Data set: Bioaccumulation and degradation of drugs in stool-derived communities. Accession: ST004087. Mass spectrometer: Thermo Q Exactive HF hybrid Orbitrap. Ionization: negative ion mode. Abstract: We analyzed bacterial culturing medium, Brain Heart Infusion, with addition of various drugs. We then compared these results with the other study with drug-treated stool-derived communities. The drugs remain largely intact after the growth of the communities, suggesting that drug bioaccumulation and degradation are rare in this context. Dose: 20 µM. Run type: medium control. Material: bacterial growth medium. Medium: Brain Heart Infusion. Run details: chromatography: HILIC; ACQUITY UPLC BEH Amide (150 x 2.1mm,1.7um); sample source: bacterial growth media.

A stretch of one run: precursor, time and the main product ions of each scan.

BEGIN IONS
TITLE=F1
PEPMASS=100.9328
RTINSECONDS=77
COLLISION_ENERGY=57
100.9329 100
91.9337 37
52.9427 34
END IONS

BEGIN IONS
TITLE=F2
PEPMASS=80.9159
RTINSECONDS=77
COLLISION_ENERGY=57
80.9159 100
END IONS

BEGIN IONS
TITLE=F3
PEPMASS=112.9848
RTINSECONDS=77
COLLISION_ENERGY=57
112.9847 4
68.9948 100
END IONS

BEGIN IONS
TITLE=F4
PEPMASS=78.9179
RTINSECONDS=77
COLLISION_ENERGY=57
78.9180 100
END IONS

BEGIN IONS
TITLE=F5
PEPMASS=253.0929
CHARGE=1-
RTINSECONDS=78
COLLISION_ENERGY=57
172.9906 18
168.1712 7
154.9796 13
80.9160 100
78.9178 24
END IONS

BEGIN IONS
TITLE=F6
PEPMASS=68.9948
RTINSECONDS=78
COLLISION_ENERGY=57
68.9948 100
55.0364 7
51.5717 5
50.7519 6
END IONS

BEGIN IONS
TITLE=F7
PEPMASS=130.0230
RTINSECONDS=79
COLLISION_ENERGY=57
88.0395 100
END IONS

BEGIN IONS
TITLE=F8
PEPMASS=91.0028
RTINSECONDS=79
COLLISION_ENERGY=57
72.1309 90
60.1672 100
END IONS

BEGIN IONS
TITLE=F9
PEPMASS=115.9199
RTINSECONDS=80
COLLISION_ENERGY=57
115.9198 100
102.0215 10
99.9248 90
60.9092 7
END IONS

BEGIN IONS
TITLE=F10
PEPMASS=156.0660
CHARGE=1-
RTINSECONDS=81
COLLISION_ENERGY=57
156.0660 100
83.9761 1
END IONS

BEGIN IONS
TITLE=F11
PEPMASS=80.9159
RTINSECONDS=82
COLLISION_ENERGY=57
80.9159 100
END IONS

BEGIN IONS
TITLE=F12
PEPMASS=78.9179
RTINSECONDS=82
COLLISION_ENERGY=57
78.9180 100
END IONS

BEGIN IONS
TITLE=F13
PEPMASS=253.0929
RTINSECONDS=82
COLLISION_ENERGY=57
172.9903 55
154.9804 23
80.9160 100
78.9178 30
68.0717 15
53.0166 16
END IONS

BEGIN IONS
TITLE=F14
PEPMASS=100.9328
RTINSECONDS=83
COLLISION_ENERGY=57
100.9327 100
53.0088 53
END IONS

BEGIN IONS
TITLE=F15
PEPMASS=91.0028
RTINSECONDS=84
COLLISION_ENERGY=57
55.3111 100
END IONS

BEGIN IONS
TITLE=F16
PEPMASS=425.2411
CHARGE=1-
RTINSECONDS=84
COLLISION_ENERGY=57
425.2421 100
411.3516 16
363.3807 17
252.8220 16
124.1125 14
104.9426 19
END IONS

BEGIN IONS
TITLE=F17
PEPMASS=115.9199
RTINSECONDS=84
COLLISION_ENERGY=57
115.9199 100
99.9249 84
93.4528 7
91.2714 8
85.6574 6
59.4303 6
57.3292 6
57.3251 8
END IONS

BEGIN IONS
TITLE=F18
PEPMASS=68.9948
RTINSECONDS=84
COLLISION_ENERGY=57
68.9948 100
66.4479 6
65.8167 5
65.3966 5
63.5360 5
60.2897 5
58.7211 5
58.2555 5
56.3491 4
55.6337 6
55.0725 4
54.3047 5
53.8874 5
53.5889 5
53.5372 5
52.9726 4
52.3401 5
50.8781 5
50.0276 5
END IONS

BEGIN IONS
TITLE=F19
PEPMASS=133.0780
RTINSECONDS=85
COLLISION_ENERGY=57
89.0235 24
87.0441 11
87.0079 58
71.0129 100
END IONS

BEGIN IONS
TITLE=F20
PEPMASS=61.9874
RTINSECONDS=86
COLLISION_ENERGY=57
61.9874 100
59.7969 3
END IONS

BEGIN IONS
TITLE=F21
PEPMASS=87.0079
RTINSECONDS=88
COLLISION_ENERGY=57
87.0079 100
84.0145 23
END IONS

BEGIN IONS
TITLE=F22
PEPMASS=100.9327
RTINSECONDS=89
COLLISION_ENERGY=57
100.9328 100
67.7203 38
66.3518 52
57.6839 36
END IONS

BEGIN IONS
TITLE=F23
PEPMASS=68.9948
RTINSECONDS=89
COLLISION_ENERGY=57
68.9949 100
59.2969 5
59.1709 4
END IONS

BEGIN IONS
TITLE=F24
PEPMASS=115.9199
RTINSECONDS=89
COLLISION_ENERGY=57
115.9199 100
99.9250 58
86.2011 8
69.3591 6
52.3614 6
END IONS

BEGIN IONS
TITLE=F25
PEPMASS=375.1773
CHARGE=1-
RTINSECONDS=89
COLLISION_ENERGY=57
200.1303 93
152.8481 95
133.0501 100
END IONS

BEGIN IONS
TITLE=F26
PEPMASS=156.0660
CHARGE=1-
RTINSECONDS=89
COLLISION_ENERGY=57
156.0659 100
91.7327 2
END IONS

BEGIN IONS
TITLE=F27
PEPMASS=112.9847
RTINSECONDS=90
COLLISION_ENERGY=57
68.9948 100
END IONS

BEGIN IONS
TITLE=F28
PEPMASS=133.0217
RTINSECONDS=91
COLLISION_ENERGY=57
89.0235 24
87.0439 9
87.0079 47
71.0129 100
END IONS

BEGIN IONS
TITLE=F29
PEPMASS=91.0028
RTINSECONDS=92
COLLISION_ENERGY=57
70.8731 96
69.2583 100
60.7290 94
51.0269 98
END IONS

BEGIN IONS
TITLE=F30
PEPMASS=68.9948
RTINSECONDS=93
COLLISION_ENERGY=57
68.9949 100
57.8051 3
57.5509 4
END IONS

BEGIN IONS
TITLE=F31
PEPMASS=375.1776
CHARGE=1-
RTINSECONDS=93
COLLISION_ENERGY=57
340.4018 48
241.1185 69
133.0502 100
71.9470 42
END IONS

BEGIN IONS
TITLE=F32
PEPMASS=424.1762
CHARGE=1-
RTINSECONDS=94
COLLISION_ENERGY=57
241.1187 100
227.2339 39
225.8335 34
225.1333 25
220.0738 28
197.1292 69
92.0766 26
END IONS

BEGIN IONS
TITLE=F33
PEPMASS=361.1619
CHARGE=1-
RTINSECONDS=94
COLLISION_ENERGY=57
343.3911 40
326.8371 39
241.1201 100
197.1294 50
136.8509 38
104.0824 46
END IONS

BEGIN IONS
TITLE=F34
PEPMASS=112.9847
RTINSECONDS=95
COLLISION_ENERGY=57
112.9849 4
68.9948 100
END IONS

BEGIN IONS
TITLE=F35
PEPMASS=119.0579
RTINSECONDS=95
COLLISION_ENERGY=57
73.0285 10
59.0129 100
END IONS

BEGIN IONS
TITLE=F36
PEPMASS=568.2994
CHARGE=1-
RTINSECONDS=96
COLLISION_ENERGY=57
537.1729 61
326.1736 100
141.9836 67
73.2791 52
71.5257 56
52.6018 49
50.3374 59
END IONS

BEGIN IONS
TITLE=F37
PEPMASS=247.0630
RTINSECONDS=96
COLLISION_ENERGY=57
247.0631 100
216.1860 7
145.0307 17
83.0130 79
57.0336 8
END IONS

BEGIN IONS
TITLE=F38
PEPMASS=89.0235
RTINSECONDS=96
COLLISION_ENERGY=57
89.0235 100
60.9372 8
53.9509 7
END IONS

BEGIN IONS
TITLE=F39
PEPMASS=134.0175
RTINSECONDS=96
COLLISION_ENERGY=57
134.0206 8
107.0354 100
92.0245 35
68.0243 3
65.0136 13
END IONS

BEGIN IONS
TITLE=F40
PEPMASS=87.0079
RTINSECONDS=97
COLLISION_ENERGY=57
87.0078 100
54.6354 12
54.3408 13
END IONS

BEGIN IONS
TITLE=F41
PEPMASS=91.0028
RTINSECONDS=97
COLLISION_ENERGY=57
57.3334 91
54.1507 100
END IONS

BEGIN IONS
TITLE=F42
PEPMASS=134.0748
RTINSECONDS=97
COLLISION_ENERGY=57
134.0742 6
107.0354 100
92.0245 31
65.0136 9
END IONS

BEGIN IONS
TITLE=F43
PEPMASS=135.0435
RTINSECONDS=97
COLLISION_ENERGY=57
108.0387 100
108.0320 20
107.0355 36
93.0276 30
93.0216 7
92.0243 10
79.0780 4
66.0167 6
65.0133 5
END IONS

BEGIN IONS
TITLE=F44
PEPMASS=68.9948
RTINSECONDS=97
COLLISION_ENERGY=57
68.9948 100
67.3623 3
67.0576 3
66.7044 3
65.7053 3
65.3154 3
65.2630 3
65.0896 4
63.5732 4
62.5892 3
61.1492 3
60.8106 4
58.8943 3
57.4742 3
56.6054 4
56.5432 3
56.4594 4
53.9476 4
52.9402 3
51.7081 3
50.3985 4
50.3803 4
END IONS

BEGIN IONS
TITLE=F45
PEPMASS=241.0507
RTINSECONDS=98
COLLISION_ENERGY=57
241.0477 3
197.1291 100
197.1082 3
197.0740 3
168.0897 3
141.1024 33
130.0869 13
127.0500 5
126.0916 3
114.0916 4
112.0396 10
84.0446 5
82.0290 38
70.0289 9
END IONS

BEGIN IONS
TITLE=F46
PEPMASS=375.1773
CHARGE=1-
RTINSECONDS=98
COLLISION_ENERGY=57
242.2751 26
241.1190 100
133.0493 63
121.9155 26
END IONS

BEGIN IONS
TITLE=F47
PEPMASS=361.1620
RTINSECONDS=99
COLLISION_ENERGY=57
265.9153 73
262.3962 78
257.4785 72
241.1193 100
193.6444 72
179.4466 83
163.0412 74
94.2974 72
68.7676 75
65.4909 77
62.8368 71
50.4827 69
END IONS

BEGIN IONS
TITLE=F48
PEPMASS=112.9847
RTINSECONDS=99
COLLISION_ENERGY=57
112.9846 4
68.9948 100
END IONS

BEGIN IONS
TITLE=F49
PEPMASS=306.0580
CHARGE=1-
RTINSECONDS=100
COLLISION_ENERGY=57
264.2323 3
191.6260 4
179.4803 4
162.3999 4
162.0752 3
154.7377 4
135.2044 4
125.6457 4
90.3156 4
61.9874 100
57.8849 4
END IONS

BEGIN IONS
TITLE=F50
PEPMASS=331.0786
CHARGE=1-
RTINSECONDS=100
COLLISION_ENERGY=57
277.7304 5
243.0620 7
237.2355 4
87.0078 100
END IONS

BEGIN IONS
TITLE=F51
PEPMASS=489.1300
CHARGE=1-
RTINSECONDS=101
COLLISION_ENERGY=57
365.8082 30
328.9600 28
245.0594 100
127.5479 26
74.4743 28
END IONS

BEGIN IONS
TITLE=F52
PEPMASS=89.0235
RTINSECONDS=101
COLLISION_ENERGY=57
89.0236 100
64.1723 9
END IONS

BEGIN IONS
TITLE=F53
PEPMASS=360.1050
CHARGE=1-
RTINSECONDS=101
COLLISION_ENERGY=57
285.2026 7
181.4995 7
157.5167 7
153.4737 6
138.2088 7
136.0151 8
130.4140 7
116.0345 100
END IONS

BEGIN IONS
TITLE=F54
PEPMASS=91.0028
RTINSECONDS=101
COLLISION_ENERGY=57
81.0209 100
67.9948 81
58.0660 67
54.4751 77
54.1226 71
END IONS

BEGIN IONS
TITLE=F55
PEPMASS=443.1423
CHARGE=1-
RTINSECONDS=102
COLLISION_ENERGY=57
302.5782 8
296.5384 9
206.7440 9
199.0724 100
180.3053 8
166.7688 8
155.0819 9
141.7538 9
133.3323 7
127.6015 10
95.1328 7
72.3754 7
END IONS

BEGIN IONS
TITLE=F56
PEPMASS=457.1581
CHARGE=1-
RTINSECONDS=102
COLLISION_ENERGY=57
213.0881 100
213.0667 7
169.0973 25
151.0072 7
END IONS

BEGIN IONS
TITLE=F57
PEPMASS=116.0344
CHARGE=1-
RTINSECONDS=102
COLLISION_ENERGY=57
116.0345 84
99.9249 100
END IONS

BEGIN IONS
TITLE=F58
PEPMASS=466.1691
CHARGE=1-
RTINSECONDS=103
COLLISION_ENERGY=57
199.0717 100
161.1180 12
155.0817 18
52.0217 13
END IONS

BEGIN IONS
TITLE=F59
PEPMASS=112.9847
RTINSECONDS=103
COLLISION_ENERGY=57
112.9846 4
68.9948 100
END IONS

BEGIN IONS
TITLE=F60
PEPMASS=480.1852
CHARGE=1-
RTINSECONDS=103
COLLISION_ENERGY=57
463.7314 17
462.1409 17
239.1934 15
213.0880 100
169.0975 29
END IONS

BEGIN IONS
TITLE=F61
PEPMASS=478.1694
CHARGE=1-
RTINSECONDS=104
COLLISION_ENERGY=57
380.9679 14
211.0720 100
167.0822 25
159.6662 12
92.7610 11
91.4023 10
80.4464 11
54.4637 10
END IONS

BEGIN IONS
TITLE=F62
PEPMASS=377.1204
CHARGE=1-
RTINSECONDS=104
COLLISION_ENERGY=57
206.7456 9
133.0499 100
87.0078 9
84.7684 6
71.0128 11
63.1145 6
END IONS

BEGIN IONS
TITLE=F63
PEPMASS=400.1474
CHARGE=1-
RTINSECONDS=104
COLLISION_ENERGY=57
186.1613 13
134.8027 12
133.0499 100
71.0125 15
62.7441 11
53.5165 10
END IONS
